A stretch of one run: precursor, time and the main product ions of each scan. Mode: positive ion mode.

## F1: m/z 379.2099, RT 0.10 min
DOMINANT (over 30%): [214.9529	256.9640	326.2332	362.2549]
INTERMEDIATE (5 to 30%): [149.0224	196.9407	257.0019	258.9341	258.9589	275.0036]

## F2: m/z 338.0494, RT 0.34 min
DOMINANT (over 30%): [177.0326	179.0296]
INTERMEDIATE (5 to 30%): [71.0342	88.0591	232.0296	285.0299]
MINOR (up to 5%): [73.0307	90.0559]

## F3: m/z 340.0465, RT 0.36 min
DOMINANT (over 30%): [177.0428	179.0402	181.0373]
INTERMEDIATE (5 to 30%): [71.0386	73.0355	88.0642	90.0610	287.0431]
MINOR (up to 5%): [232.0434	285.0463]

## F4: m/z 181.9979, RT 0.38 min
DOMINANT (over 30%): [80.9479	82.9444	91.0540	96.9197	119.0508	120.9630	121.9700	136.0744	165.0482]
INTERMEDIATE (5 to 30%): [123.0443]

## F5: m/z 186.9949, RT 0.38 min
DOMINANT (over 30%): [104.9925	112.8959]
INTERMEDIATE (5 to 30%): [186.9942]

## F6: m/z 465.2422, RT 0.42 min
DOMINANT (over 30%): [465.2445]
INTERMEDIATE (5 to 30%): [136.9397	218.9439	284.9711	300.9454]
MINOR (up to 5%): [112.8966	120.9645	202.9692	292.8756	382.9534]

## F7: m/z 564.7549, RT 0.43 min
DOMINANT (over 30%): [112.8963	114.8937	136.9400	218.9428	292.8735	294.8705	300.9496	318.9210	466.7792	564.7523]

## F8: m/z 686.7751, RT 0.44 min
DOMINANT (over 30%): [294.8709	310.8478	490.8234	588.8014	686.7729]
INTERMEDIATE (5 to 30%): [234.9198	292.8738	316.9174	392.8416	392.9042]

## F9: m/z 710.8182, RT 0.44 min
DOMINANT (over 30%): [136.9406	234.9171	316.9203	332.8916	334.8933	416.8940	512.8736	514.8682	612.8412	710.8165]

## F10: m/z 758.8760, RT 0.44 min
DOMINANT (over 30%): [300.9450	316.9209	398.9215	480.9244	578.8973	660.9034	758.8860]
INTERMEDIATE (5 to 30%): [332.8937	496.8993	594.8710]

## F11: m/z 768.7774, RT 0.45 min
DOMINANT (over 30%): [294.8714	490.8203	719.4089	738.7985	768.7834]
INTERMEDIATE (5 to 30%): [392.9036	488.8343	572.8194	588.7911	588.8129]

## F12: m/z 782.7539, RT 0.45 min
DOMINANT (over 30%): [234.9161	292.8727	308.8474	332.8936	488.8208	586.8033	602.7712	684.7691	733.4137	782.7648]

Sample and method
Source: Homo sapiens
Clinical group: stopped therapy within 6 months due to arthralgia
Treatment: aromatase inhibitor therapy
Time: 3 months
Material: serum
Method: positive mode
Dataset: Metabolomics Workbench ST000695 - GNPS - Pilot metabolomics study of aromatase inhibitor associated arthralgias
